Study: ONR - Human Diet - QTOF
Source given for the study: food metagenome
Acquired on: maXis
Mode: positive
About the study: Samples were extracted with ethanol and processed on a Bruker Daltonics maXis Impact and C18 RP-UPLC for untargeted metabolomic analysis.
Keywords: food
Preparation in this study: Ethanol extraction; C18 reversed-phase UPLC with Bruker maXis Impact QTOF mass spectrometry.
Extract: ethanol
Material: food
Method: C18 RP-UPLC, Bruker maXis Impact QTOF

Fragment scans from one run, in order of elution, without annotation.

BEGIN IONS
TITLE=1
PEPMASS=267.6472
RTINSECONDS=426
86.0962 11
98.9829 9
104.1064 52
112.9915 30
118.9211 24
124.9997 27
131.0023 15
135.9246 6
136.9321 36
139.0296 5
149.0128 4
154.9417 12
158.0401 4
162.9468 53
163.0150 6
166.0628 11
172.9530 7
180.9570 31
184.0743 100
185.0747 7
190.9610 4
192.9578 13
196.9552 3
198.9685 6
210.9677 8
216.9790 4
222.0202 5
228.9756 6
240.0296 4
END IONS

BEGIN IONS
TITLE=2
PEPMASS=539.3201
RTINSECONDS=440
257.2635 5
485.2663 9
495.3498 9
496.3513 5
537.3389 96
539.3190 100
END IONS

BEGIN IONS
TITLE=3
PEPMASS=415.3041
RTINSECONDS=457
95.0843 4
98.9816 7
109.1011 4
133.1018 4
155.0107 11
245.2283 4
263.2341 4
372.3145 6
415.3031 100
END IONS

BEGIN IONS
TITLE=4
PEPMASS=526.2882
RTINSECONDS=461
104.1070 19
105.1107 3
167.9795 3
184.0735 100
185.0752 5
341.3055 9
465.2306 4
506.3593 5
524.3719 23
526.2919 4
END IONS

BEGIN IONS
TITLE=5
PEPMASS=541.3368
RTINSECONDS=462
86.0957 4
104.1068 17
146.9816 5
184.0711 3
341.3048 8
487.2786 32
541.3354 100
END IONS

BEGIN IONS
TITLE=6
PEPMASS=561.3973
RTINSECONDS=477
184.0712 4
478.3228 3
561.3969 100
END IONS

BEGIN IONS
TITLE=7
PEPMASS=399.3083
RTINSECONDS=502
86.0975 7
97.0639 5
115.9590 5
163.0162 9
311.2950 100
312.2956 25
313.2118 6
319.2039 5
321.2159 22
339.2214 22
340.2199 5
357.2352 7
399.3086 53
END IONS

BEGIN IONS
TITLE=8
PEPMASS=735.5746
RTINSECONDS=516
184.0736 40
379.2823 100
380.2856 24
381.2865 3
END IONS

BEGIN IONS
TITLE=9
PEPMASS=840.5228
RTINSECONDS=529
86.0967 8
146.9816 44
164.9938 5
184.0731 76
185.0760 6
577.5181 11
578.5264 15
597.4886 6
598.5002 5
599.5009 22
600.5115 15
653.4843 5
653.5574 6
655.5595 15
656.5654 6
699.6264 7
721.4711 9
723.4946 37
724.4971 13
777.5939 8
780.5489 13
781.5530 6
782.5671 100
783.5706 48
784.5653 6
804.5012 6
805.0040 6
836.6667 6
838.6274 10
840.5310 18
END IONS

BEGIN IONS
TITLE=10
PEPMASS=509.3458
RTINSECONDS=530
184.0737 5
256.2652 28
283.2663 17
455.3311 5
509.3458 100
END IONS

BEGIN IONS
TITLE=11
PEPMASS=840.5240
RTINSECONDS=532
86.0977 6
146.9822 47
184.0740 100
186.0781 4
208.0009 6
577.5210 18
578.5132 7
599.5043 30
600.5176 6
653.5413 11
654.5602 5
655.5639 12
656.5571 9
657.5767 5
723.4962 43
724.4939 16
725.5059 7
780.5587 20
781.5649 7
782.5662 77
783.5650 53
784.5580 8
840.5213 18
END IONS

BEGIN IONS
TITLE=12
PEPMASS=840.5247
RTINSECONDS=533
86.0980 16
119.0854 5
124.9990 5
146.9822 58
184.0732 90
185.0777 6
239.2356 6
577.5217 18
578.5220 11
599.4996 41
600.5018 11
601.5168 5
653.4763 5
653.5402 12
653.5863 8
654.5551 5
655.5727 15
656.5739 7
657.5882 5
699.6335 5
721.4743 6
723.4884 42
724.5002 12
778.5935 5
780.5430 17
781.5377 7
782.5676 100
783.5670 36
784.5684 5
785.5665 7
837.6945 8
838.6026 5
840.5284 14
END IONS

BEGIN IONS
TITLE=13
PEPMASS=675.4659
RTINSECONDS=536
184.0783 9
672.4347 100
672.9360 69
673.4362 48
673.9464 13
675.4670 56
END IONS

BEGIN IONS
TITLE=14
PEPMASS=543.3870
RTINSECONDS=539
209.0779 3
256.2637 11
257.2659 3
283.2648 5
284.2970 6
285.2990 3
311.2934 10
540.5367 11
541.5370 7
543.3857 100
END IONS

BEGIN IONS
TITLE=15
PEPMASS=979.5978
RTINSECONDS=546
184.0787 2
306.2792 11
307.2815 2
575.4969 4
577.5186 3
599.5026 2
683.3610 5
723.5020 4
782.5632 9
783.5705 4
977.5848 2
979.5957 100
END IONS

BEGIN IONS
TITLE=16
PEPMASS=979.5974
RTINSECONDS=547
146.9823 2
282.2775 2
306.2812 10
307.2802 2
365.0960 2
575.4973 3
576.5112 2
577.5109 2
599.5060 2
683.3674 5
699.3517 4
700.3496 2
723.4907 3
780.5532 2
782.5616 8
783.5586 4
979.5934 100
END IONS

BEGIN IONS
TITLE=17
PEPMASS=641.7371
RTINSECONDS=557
80.9490 2
121.0134 3
155.0210 3
166.0896 5
177.1128 4
283.2651 6
284.2656 2
311.2954 3
312.2952 2
639.4332 3
641.7335 100
END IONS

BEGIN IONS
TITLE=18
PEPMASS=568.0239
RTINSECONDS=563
166.0877 6
281.2922 6
282.2835 16
283.2734 8
284.2944 9
310.3159 14
311.2930 16
313.3319 7
478.3406 6
564.6022 6
568.0250 100
END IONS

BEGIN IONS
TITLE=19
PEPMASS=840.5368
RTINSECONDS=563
146.9826 23
147.1175 4
184.0737 100
185.0790 7
577.5114 10
578.5161 4
599.4988 14
600.5028 6
653.5520 18
654.5463 10
654.6190 6
655.5644 53
656.5704 15
657.5707 7
659.5883 6
699.6353 7
700.6370 5
721.4768 5
723.4940 18
724.4910 7
778.6190 4
779.6015 5
781.5461 4
782.5671 62
783.5693 29
784.5977 4
837.6819 7
838.6288 5
840.5342 47
END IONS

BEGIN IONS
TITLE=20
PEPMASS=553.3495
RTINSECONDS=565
298.3505 4
550.6291 100
551.6339 39
553.3502 8
END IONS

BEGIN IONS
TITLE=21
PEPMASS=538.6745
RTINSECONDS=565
256.2640 100
257.2674 25
264.2691 26
282.2788 13
283.2681 23
284.2918 23
311.2955 58
538.6727 99
END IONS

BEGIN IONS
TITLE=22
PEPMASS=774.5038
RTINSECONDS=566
146.9808 3
184.0738 100
185.0770 8
389.3093 4
613.4833 4
631.5659 31
632.5676 11
633.5721 3
774.5031 76
END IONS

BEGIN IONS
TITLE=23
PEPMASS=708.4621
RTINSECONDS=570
133.0835 2
184.0733 7
184.8887 2
705.5042 6
708.4637 100
END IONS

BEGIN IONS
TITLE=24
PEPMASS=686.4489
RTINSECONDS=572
177.1111 2
184.0744 4
237.1496 2
683.4350 3
686.4481 100
END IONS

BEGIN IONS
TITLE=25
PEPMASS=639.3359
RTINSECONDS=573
85.1007 7
109.0997 8
121.0164 9
179.1438 7
257.0275 100
258.0289 15
283.2627 35
311.2988 10
383.3174 84
384.3196 20
405.2961 23
406.3008 12
637.4633 12
639.3315 54
END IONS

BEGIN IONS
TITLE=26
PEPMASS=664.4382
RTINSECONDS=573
311.2932 6
661.3224 6
662.4729 4
664.4361 100
END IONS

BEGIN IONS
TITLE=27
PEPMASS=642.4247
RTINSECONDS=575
121.0161 8
137.0095 4
257.0261 17
283.2661 4
284.2629 4
311.2920 4
312.2932 3
383.3175 5
391.3027 5
392.3137 4
405.2959 3
423.3029 5
639.3400 12
640.3572 6
642.4231 100
END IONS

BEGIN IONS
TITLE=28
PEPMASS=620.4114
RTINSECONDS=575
125.9918 3
267.9395 3
269.9372 5
287.9476 4
289.9422 6
290.9280 4
291.9374 4
329.9563 3
331.9529 10
351.9637 8
353.9568 5
393.9716 18
395.9658 4
413.9768 13
415.9730 12
455.9859 17
457.9828 6
475.9942 21
477.9893 39
540.0060 100
541.0090 10
558.0161 34
620.4113 25
END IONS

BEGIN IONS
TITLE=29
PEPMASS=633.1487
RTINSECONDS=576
167.0557 1
184.0748 1
213.0398 1
223.0655 2
224.0699 1
225.0607 3
269.0019 1
283.0515 1
285.0100 3
287.0082 1
299.0726 1
301.0587 2
302.0637 1
342.0205 1
343.0120 1
355.0700 4
356.0726 2
357.0712 8
358.0693 3
359.0651 1
371.1008 1
429.0875 1
431.0901 1
598.3993 1
631.4407 1
631.4912 1
633.1496 100
END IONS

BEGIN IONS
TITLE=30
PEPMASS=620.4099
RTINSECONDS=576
269.9343 4
287.9489 4
289.9419 6
291.9393 4
311.9483 4
329.9577 3
331.9530 9
351.9603 9
353.9562 3
373.9654 3
393.9712 16
395.9654 3
413.9785 13
415.9731 14
455.9881 17
457.9837 3
475.9949 19
477.9899 36
478.9914 5
540.0068 100
541.0090 11
558.0170 29
620.4100 6
END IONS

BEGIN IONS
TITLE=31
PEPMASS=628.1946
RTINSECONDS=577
73.0471 8
121.0126 4
149.0445 7
167.0526 4
207.0331 12
223.0643 62
224.0635 13
225.0457 16
226.0424 4
266.9977 30
267.9973 7
281.0496 19
282.0501 11
283.0465 4
285.0113 33
286.0102 9
287.0114 5
297.0825 5
299.0622 49
300.0620 16
301.0603 5
341.0201 13
343.0143 6
355.0706 100
356.0702 36
357.0680 23
358.0704 7
359.0287 24
360.0258 4
361.0298 4
371.1027 18
372.0977 5
373.1001 5
429.0901 12
430.0810 4
625.0334 12
END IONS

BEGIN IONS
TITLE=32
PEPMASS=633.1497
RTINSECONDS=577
73.0475 2
223.0639 5
224.0625 3
225.0452 4
281.0513 3
282.0523 2
283.0540 2
287.0062 2
299.0656 3
300.0644 2
342.0189 2
355.0717 4
357.0662 9
359.0291 2
598.3922 2
633.1501 100
END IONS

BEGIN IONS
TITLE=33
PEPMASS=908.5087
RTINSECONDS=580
146.9834 5
184.0751 11
257.9602 3
283.0199 40
285.0042 3
303.9832 6
305.9811 100
306.9828 21
307.9801 5
341.3080 4
599.4232 14
627.5299 4
628.5276 5
649.5273 10
650.5079 4
782.5786 3
783.5732 5
906.5120 6
908.5063 41
END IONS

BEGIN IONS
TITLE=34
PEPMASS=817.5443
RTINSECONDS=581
184.0736 100
185.0773 8
521.3063 7
817.5435 52
END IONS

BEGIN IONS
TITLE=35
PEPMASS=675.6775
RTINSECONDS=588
95.0853 4
97.1007 4
109.1015 4
111.0815 6
125.0013 4
125.0954 4
135.1171 6
149.1337 5
184.0734 100
184.1694 3
185.0773 10
226.2140 3
254.2488 4
303.3053 17
321.3161 24
322.3174 4
338.3429 83
339.3453 17
575.5071 3
END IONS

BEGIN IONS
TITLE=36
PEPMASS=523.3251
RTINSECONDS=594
184.0736 8
223.1000 2
451.3005 13
452.3059 4
523.3232 100
END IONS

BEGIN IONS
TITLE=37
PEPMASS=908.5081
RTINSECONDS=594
104.1060 6
146.9803 7
184.0728 6
283.0206 28
303.9842 4
305.9818 100
306.9810 15
307.9831 4
603.5353 5
627.5353 5
649.5267 4
650.5167 6
736.5298 4
737.5275 6
906.5108 6
908.5071 42
END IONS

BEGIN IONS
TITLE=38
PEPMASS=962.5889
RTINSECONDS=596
681.3463 8
682.3450 3
683.3613 7
684.3695 2
736.5398 1
799.5336 2
962.5896 100
END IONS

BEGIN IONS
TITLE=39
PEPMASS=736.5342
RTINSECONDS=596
184.0736 32
185.0756 2
304.2655 2
433.2295 1
734.5704 2
736.5325 100
END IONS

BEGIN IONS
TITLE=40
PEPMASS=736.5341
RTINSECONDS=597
184.0736 51
185.0770 4
306.2787 2
433.2368 2
734.5677 3
736.5333 100
END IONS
